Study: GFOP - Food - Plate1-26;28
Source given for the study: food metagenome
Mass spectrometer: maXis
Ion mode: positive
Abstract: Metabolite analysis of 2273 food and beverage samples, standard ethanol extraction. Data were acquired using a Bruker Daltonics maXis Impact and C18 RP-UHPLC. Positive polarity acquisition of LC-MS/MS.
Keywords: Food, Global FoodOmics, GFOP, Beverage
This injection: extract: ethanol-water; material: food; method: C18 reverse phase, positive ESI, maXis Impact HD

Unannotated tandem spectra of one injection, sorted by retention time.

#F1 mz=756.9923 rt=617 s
> 184.072   10
> 200.123   4
> 341.193   3
> 359.205   4
> 475.293   3
> 533.328   4
> 591.370   3
> 649.410   3
> 733.494   9
> 733.989   3
> 755.454   12
> 756.994   100

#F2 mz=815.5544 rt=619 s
> 157.104   3
> 175.134   2
> 184.076   3
> 244.166   2
> 331.215   2
> 447.294   5
> 505.334   2
> 563.370   2
> 679.457   2
> 795.552   2
> 815.560   100

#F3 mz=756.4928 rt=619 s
> 87.044   9
> 184.074   10
> 591.354   5
> 733.484   7
> 733.997   5
> 756.494   100

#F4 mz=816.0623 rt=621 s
> 157.103   3
> 184.073   4
> 389.249   4
> 447.294   3
> 506.342   2
> 563.385   3
> 621.422   3
> 679.455   4
> 814.553   11
> 816.063   100

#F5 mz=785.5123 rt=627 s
> 87.045   3
> 184.072   9
> 200.120   3
> 417.249   4
> 475.287   4
> 533.329   2
> 591.370   4
> 649.411   3
> 707.463   3
> 762.508   5
> 763.007   3
> 765.504   2
> 783.021   3
> 785.511   100

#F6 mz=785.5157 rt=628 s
> 184.074   7
> 417.254   3
> 475.286   3
> 533.323   5
> 591.374   3
> 649.411   3
> 762.503   4
> 765.506   3
> 785.511   100

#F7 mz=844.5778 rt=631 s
> 117.092   4
> 157.103   3
> 175.131   3
> 186.128   3
> 389.252   3
> 447.293   8
> 505.340   4
> 563.364   3
> 621.416   3
> 622.421   2
> 679.452   3
> 680.470   2
> 737.506   3
> 795.546   3
> 844.581   100

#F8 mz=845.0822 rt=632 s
> 117.088   3
> 157.103   4
> 186.126   3
> 331.211   2
> 447.287   7
> 448.292   2
> 505.336   5
> 563.382   4
> 621.421   3
> 622.417   2
> 679.457   4
> 737.519   2
> 795.546   3
> 796.542   2
> 843.534   7
> 843.574   9
> 845.083   100

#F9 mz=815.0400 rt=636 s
> 87.045   8
> 99.079   4
> 157.122   5
> 175.137   3
> 200.124   5
> 417.243   5
> 475.287   6
> 533.331   5
> 534.334   4
> 591.370   4
> 766.504   3
> 791.522   5
> 792.524   3
> 815.035   100

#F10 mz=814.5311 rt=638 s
> 87.044   3
> 359.205   4
> 417.242   4
> 475.287   4
> 533.330   4
> 534.330   2
> 591.368   3
> 649.417   5
> 707.450   4
> 765.481   3
> 791.521   3
> 792.041   3
> 812.571   3
> 814.533   100

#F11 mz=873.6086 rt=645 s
> 99.081   3
> 117.081   2
> 157.104   3
> 186.123   4
> 273.182   5
> 389.250   4
> 447.287   4
> 505.337   5
> 563.386   3
> 575.502   3
> 621.407   3
> 679.453   3
> 680.460   2
> 737.508   3
> 871.630   3
> 873.603   100

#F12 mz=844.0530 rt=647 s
> 117.091   2
> 157.124   2
> 200.123   3
> 359.208   3
> 417.246   5
> 475.288   5
> 533.321   4
> 534.326   4
> 591.380   6
> 649.411   4
> 707.451   4
> 765.492   5
> 820.563   2
> 821.053   4
> 823.536   2
> 841.577   4
> 844.057   100

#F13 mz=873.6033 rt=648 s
> 117.091   6
> 186.127   6
> 215.150   4
> 233.173   4
> 389.259   3
> 447.300   4
> 505.329   3
> 563.376   4
> 575.503   6
> 576.488   3
> 603.539   4
> 621.424   4
> 873.603   100

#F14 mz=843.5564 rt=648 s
> 87.044   3
> 99.082   2
> 157.121   2
> 200.121   5
> 229.147   3
> 417.244   5
> 475.291   4
> 533.323   4
> 534.337   2
> 592.367   3
> 649.411   3
> 650.421   3
> 707.455   3
> 708.452   2
> 765.489   4
> 820.548   3
> 821.559   2
> 843.555   100

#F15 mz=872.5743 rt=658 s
> 81.031   2
> 87.044   7
> 157.121   3
> 200.123   2
> 229.143   3
> 417.253   4
> 475.289   6
> 476.289   2
> 533.327   7
> 591.368   6
> 649.407   4
> 707.449   2
> 708.462   2
> 765.503   3
> 766.507   2
> 849.563   3
> 870.083   5
> 870.590   3
> 872.576   100

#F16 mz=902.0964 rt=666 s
> 87.044   2
> 175.131   2
> 417.250   4
> 475.287   5
> 476.296   2
> 533.335   5
> 534.331   2
> 575.503   7
> 576.512   4
> 577.517   2
> 591.368   5
> 603.539   6
> 649.414   5
> 707.455   7
> 765.504   5
> 766.507   2
> 823.537   3
> 881.577   2
> 899.126   4
> 899.629   6
> 900.114   2
> 902.099   100

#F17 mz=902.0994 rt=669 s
> 200.120   2
> 203.127   2
> 359.213   2
> 374.250   2
> 417.235   2
> 475.286   4
> 476.287   3
> 533.334   3
> 534.339   2
> 575.504   9
> 576.501   4
> 591.377   5
> 603.531   7
> 649.415   4
> 707.452   5
> 765.498   3
> 823.548   3
> 881.579   3
> 899.106   3
> 899.627   4
> 902.100   100

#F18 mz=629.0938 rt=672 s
> 409.271   6
> 447.295   6
> 629.093   100

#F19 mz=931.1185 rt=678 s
> 87.044   3
> 99.079   3
> 117.088   3
> 200.123   2
> 258.159   2
> 265.258   3
> 417.248   5
> 533.329   4
> 575.502   31
> 576.510   19
> 577.510   7
> 591.383   3
> 603.532   16
> 604.542   10
> 605.545   5
> 649.371   2
> 649.413   6
> 707.453   5
> 765.501   4
> 823.535   4
> 928.634   6
> 931.120   100

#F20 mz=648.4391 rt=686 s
> 389.248   4
> 438.295   5
> 447.291   4
> 568.372   4
> 648.440   100

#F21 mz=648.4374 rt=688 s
> 313.199   4
> 409.262   4
> 467.322   4
> 475.290   4
> 505.331   6
> 648.441   100

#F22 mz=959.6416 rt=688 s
> 87.047   3
> 99.081   3
> 101.095   3
> 157.120   2
> 175.132   5
> 186.124   4
> 200.123   3
> 215.146   3
> 417.245   3
> 475.287   6
> 533.330   4
> 563.372   4
> 591.367   8
> 649.419   4
> 707.455   5
> 737.505   3
> 765.506   3
> 823.527   4
> 881.574   3
> 957.161   3
> 957.674   4
> 959.638   100

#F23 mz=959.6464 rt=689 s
> 87.043   5
> 99.081   6
> 175.134   3
> 200.124   2
> 229.140   2
> 359.205   3
> 417.247   2
> 475.285   7
> 533.327   4
> 591.371   4
> 621.415   3
> 649.413   6
> 679.461   2
> 680.472   2
> 707.456   4
> 765.496   6
> 823.550   3
> 957.165   3
> 957.663   3
> 959.639   100

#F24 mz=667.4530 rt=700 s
> 409.264   6
> 438.291   4
> 467.303   5
> 651.751   4
> 667.452   100

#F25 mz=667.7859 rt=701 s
> 417.238   5
> 438.284   5
> 447.292   5
> 651.437   6
> 667.787   100

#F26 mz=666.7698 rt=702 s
> 380.255   9
> 447.306   12
> 452.292   10
> 621.421   10
> 651.774   9
> 666.766   100

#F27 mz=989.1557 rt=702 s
> 99.081   4
> 117.092   4
> 200.117   5
> 591.367   6
> 649.402   3
> 650.419   5
> 707.460   7
> 823.538   5
> 986.187   6
> 987.200   4
> 989.163   100

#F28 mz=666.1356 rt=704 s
> 371.245   66
> 380.243   67
> 409.277   100
> 423.263   59
> 651.434   64
> 651.765   66
> 663.457   93

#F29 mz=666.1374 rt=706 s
> 409.265   80
> 495.266   88
> 551.324   100
> 663.469   66

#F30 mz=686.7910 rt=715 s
> 533.336   7
> 670.782   8
> 683.429   5
> 686.794   100

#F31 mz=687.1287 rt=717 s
> 481.293   5
> 670.780   6
> 685.436   31
> 687.131   100

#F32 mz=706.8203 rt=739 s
> 496.329   7
> 679.453   8
> 706.817   100

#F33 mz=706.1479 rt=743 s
> 186.128   4
> 380.247   4
> 389.256   7
> 706.149   100

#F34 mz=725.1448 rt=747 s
> 685.424   5
> 709.483   7
> 725.146   100

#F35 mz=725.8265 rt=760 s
> 724.806   14
> 725.147   11
> 725.494   68
> 725.623   6
> 725.828   100
> 726.163   55
